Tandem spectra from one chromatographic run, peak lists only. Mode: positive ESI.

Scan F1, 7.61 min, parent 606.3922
- 606.399;999
- 604.500;77
- 604.427;107
- 604.386;100
- 604.360;68
- 603.990;88
- 603.906;98
- 603.438;174
- 598.762;67
- 591.327;62
- 569.440;58
- 567.388;62
- 503.017;65
- 491.364;61
- 483.275;127
- 466.226;75
- 448.767;107
- 389.223;92
- 385.230;80
- 323.165;76
- 322.211;58
- 321.110;63
- 297.285;122
- 239.236;92
- 209.122;89
- 190.116;63
- 133.083;108

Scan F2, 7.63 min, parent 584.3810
- 584.380;999
- 582.340;111
- 581.922;90
- 581.866;144
- 569.582;82
- 569.530;210
- 569.414;112
- 566.447;133
- 565.435;108
- 544.293;131
- 526.985;105
- 482.263;148
- 479.238;168
- 447.304;109
- 441.250;98
- 375.210;108
- 365.217;148
- 351.249;130
- 344.745;126
- 342.207;104
- 308.180;109
- 305.156;96
- 297.306;108
- 258.898;135
- 221.138;100
- 177.110;94
- 161.124;126
- 133.089;299

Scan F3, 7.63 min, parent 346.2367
- 344.313;342
- 335.415;95
- 332.186;238
- 329.173;214
- 310.707;314
- 310.207;999
- 291.148;481
- 289.131;323
- 277.128;514
- 274.189;657
- 269.250;447
- 259.119;414
- 246.127;342
- 238.149;357
- 219.113;352
- 215.126;500
- 147.037;276
- 117.090;981

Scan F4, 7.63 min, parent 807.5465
- 807.545;999
- 805.524;106
- 805.443;28
- 791.537;30
- 773.377;37
- 727.440;43
- 687.533;29
- 620.334;39
- 612.695;42
- 611.559;26
- 569.460;35
- 562.363;27
- 552.456;62
- 551.427;61
- 466.949;26
- 437.356;41
- 425.217;49
- 403.231;39
- 395.177;27
- 349.250;43
- 331.213;106
- 323.150;31
- 316.226;27
- 313.204;62
- 295.203;27
- 292.191;33
- 201.086;48
- 141.159;38

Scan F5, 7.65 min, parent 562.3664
- 562.371;999
- 560.372;60
- 560.126;224
- 559.528;28
- 559.414;73
- 559.370;78
- 559.132;80
- 547.357;34
- 545.385;63
- 509.232;53
- 481.232;62
- 450.257;39
- 423.309;86
- 405.285;59
- 391.189;50
- 379.012;34
- 372.228;67
- 303.139;44
- 285.810;47
- 283.265;31
- 225.265;50
- 199.097;57
- 184.883;46
- 177.109;149
- 133.086;146
- 102.032;56
- 101.063;83
- 87.077;40

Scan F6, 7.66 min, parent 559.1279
- 559.132;999
- 557.372;97
- 556.418;94
- 551.888;128
- 548.754;115
- 543.463;112
- 526.292;89
- 519.324;90
- 499.406;101
- 440.763;110
- 439.249;159
- 417.240;101
- 403.325;93
- 330.884;100
- 314.212;114
- 305.248;105
- 305.156;93
- 302.209;105
- 301.225;105
- 284.818;94
- 233.179;100
- 225.056;118
- 192.936;118
- 177.110;124
- 133.086;91
- 117.097;135
- 115.075;115
- 107.069;100

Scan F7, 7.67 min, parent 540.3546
- 540.355;999
- 537.867;53
- 522.143;68
- 521.321;42
- 507.297;72
- 483.411;47
- 467.371;70
- 454.208;43
- 431.279;64
- 419.219;57
- 418.242;85
- 354.340;65
- 345.197;57
- 341.253;43
- 311.294;70
- 305.163;82
- 287.028;60
- 285.250;98
- 283.026;50
- 247.136;90
- 232.131;70
- 225.273;50
- 199.960;78
- 191.100;78
- 184.897;71
- 166.089;113
- 134.108;90
- 134.088;46

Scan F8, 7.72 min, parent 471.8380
- 455.196;381
- 439.346;423
- 435.203;149
- 425.810;395
- 423.091;367
- 375.180;390
- 352.126;177
- 351.704;692
- 351.204;999
- 351.109;344
- 305.150;265
- 289.158;302
- 257.193;200
- 246.131;167
- 214.143;376
- 188.098;506
- 137.131;604
- 133.085;897
- 99.104;632
- 89.062;321

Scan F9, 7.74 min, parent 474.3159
- 474.318;999
- 472.349;67
- 471.827;185
- 471.355;27
- 471.315;60
- 456.109;100
- 427.233;46
- 419.216;52
- 391.302;102
- 375.341;101
- 364.255;86
- 353.258;112
- 351.699;126
- 338.852;101
- 277.184;66
- 275.953;21
- 275.897;44
- 275.333;39
- 245.224;110
- 224.061;80
- 221.145;57
- 220.134;71
- 191.176;58
- 133.105;56
- 127.150;108
- 105.071;92

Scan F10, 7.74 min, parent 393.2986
- 393.297;999
- 371.123;42
- 359.880;74
- 353.337;61
- 322.250;50
- 229.153;61
- 199.024;82
- 177.163;160
- 149.061;57
- 89.062;74

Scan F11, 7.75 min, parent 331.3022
- 331.299;999
- 329.284;110
- 314.289;109
- 312.104;109
- 254.885;124
- 200.865;114
- 195.212;148
- 184.984;153
- 131.085;64
- 118.086;117
- 99.061;181

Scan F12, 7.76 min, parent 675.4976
- 675.500;999
- 673.679;25
- 673.486;537
- 672.424;24
- 650.396;25
- 646.502;23
- 645.470;58
- 603.435;77
- 593.341;30
- 585.453;24
- 529.321;22
- 509.227;24
- 485.326;30
- 432.999;25
- 431.251;33
- 427.263;33
- 415.323;23
- 394.825;24
- 393.304;32
- 389.207;28
- 363.177;30
- 349.082;28
- 282.226;29
- 233.072;35
- 209.122;23
- 193.052;32
- 175.130;32
- 130.046;28

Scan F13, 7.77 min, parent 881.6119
- 881.611;999
- 879.607;66
- 879.558;86
- 877.890;58
- 877.645;119
- 810.486;53
- 808.745;63
- 793.477;62
- 785.840;86
- 737.470;59
- 715.465;68
- 710.456;63
- 677.614;61
- 624.515;54
- 607.335;50
- 539.770;81
- 524.366;66
- 490.832;84
- 449.232;55
- 347.191;52
- 331.243;67
- 271.199;52
- 236.848;49
- 233.186;79
- 177.118;76
- 175.139;82
- 117.095;124
- 115.074;66

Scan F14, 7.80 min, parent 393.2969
- 393.296;999
- 371.254;65
- 366.212;102
- 354.930;57
- 285.058;84
- 281.147;20
- 274.167;81
- 267.105;84

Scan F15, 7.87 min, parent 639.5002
- 639.494;343
- 625.477;93
- 624.476;185
- 623.477;403
- 557.433;86
- 513.374;97
- 503.324;165
- 499.303;107
- 421.230;81
- 416.220;95
- 415.296;84
- 415.254;999
- 357.386;88
- 355.311;86
- 330.236;96
- 312.295;374
- 311.295;899
- 311.207;93
- 297.280;82
- 225.258;201
- 223.155;113
- 221.139;304
- 220.098;112
- 207.124;93
- 188.098;139
- 177.111;216
- 133.089;93
- 124.041;83

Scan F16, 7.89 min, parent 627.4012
- 627.401;999
- 625.503;79
- 625.439;118
- 624.497;78
- 624.428;106
- 616.401;91
- 566.137;84
- 543.250;73
- 511.332;119
- 501.260;94
- 430.378;140
- 429.377;96
- 380.254;107
- 361.229;75
- 355.325;86
- 323.223;78
- 321.237;96
- 318.252;95
- 314.317;86
- 311.288;273
- 223.063;78
- 210.086;71
- 184.899;70
- 177.112;86
- 173.134;79
- 137.137;103
- 133.082;107
- 127.109;109

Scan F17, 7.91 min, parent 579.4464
- 579.448;319
- 577.414;77
- 577.307;56
- 572.085;49
- 561.401;68
- 544.292;57
- 519.111;70
- 485.300;62
- 429.355;52
- 397.333;55
- 377.216;69
- 355.155;63
- 341.315;48
- 333.191;119
- 312.300;284
- 311.296;999
- 276.159;63
- 264.164;44
- 205.124;67
- 189.172;81
- 145.093;95
- 89.059;158

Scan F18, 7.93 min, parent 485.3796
- 485.380;999
- 483.357;21
- 482.367;7
- 469.888;8
- 466.349;10
- 447.316;8
- 410.834;7
- 407.930;7
- 376.859;9
- 357.172;8
- 187.136;13
- 184.060;11
- 149.022;9
- 95.085;8
- 89.053;12

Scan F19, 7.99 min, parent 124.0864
- 124.087;999
- 124.038;52
- 123.091;161

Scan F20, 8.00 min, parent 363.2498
- 363.247;999
- 327.799;83
- 316.883;18
- 223.169;66
- 175.081;52
- 138.995;88

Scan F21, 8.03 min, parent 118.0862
- 118.085;999
- 100.269;38

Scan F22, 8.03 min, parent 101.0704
- 101.117;132
- 101.070;999

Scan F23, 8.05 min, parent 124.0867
- 124.087;999
- 124.062;83
- 124.036;78
- 123.090;186
- 123.055;50

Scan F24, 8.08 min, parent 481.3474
- 481.347;999
- 479.339;61
- 479.277;55
- 462.247;48
- 460.775;35
- 423.364;36
- 385.842;38
- 366.136;46
- 361.716;52
- 353.291;55
- 265.001;25
- 227.110;44
- 224.160;55
- 187.116;42
- 125.092;47

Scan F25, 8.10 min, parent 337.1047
- 337.100;999
- 335.301;85
- 335.248;120
- 329.904;236
- 320.827;106
- 304.055;103
- 278.846;209
- 276.209;101
- 192.994;184
- 153.163;103
- 123.122;118
- 95.088;137

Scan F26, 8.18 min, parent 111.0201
- 106.137;999

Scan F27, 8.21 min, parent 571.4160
- 571.408;999
- 569.398;864
- 569.317;74
- 568.856;42
- 564.958;101
- 554.980;128
- 551.374;128
- 536.986;57
- 533.430;253
- 533.179;153
- 491.343;172
- 454.933;175
- 397.301;128
- 395.317;121
- 371.962;288
- 323.858;42
- 322.826;138
- 296.269;140
- 287.144;128
- 279.909;217
- 227.202;42
- 217.009;130
- 193.134;162
- 133.104;226
- 95.013;207

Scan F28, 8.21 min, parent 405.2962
- 405.297;999
- 285.276;332
- 176.983;310
- 140.056;315
- 140.039;986
- 130.044;349

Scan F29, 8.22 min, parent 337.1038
- 337.107;999
- 335.217;178
- 258.861;302
- 251.166;224
- 245.093;171
- 239.027;167

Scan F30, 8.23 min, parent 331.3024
- 331.304;999
- 329.214;137
- 317.133;72
- 314.291;112
- 313.297;205
- 289.196;126
- 283.891;38
- 271.161;128
- 162.904;68
- 149.103;144
- 149.060;162
- 119.085;189

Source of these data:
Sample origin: Homo sapiens
Instrument: maXis
Preparation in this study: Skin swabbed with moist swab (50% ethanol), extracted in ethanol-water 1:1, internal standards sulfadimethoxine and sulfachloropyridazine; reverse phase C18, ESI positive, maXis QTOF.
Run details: extract: ethanol-water 1:1; material: facial skin swab; method: C18 reverse phase, ESI positive, maXis; clinical group: healthy
Title: Shiseido skin samples
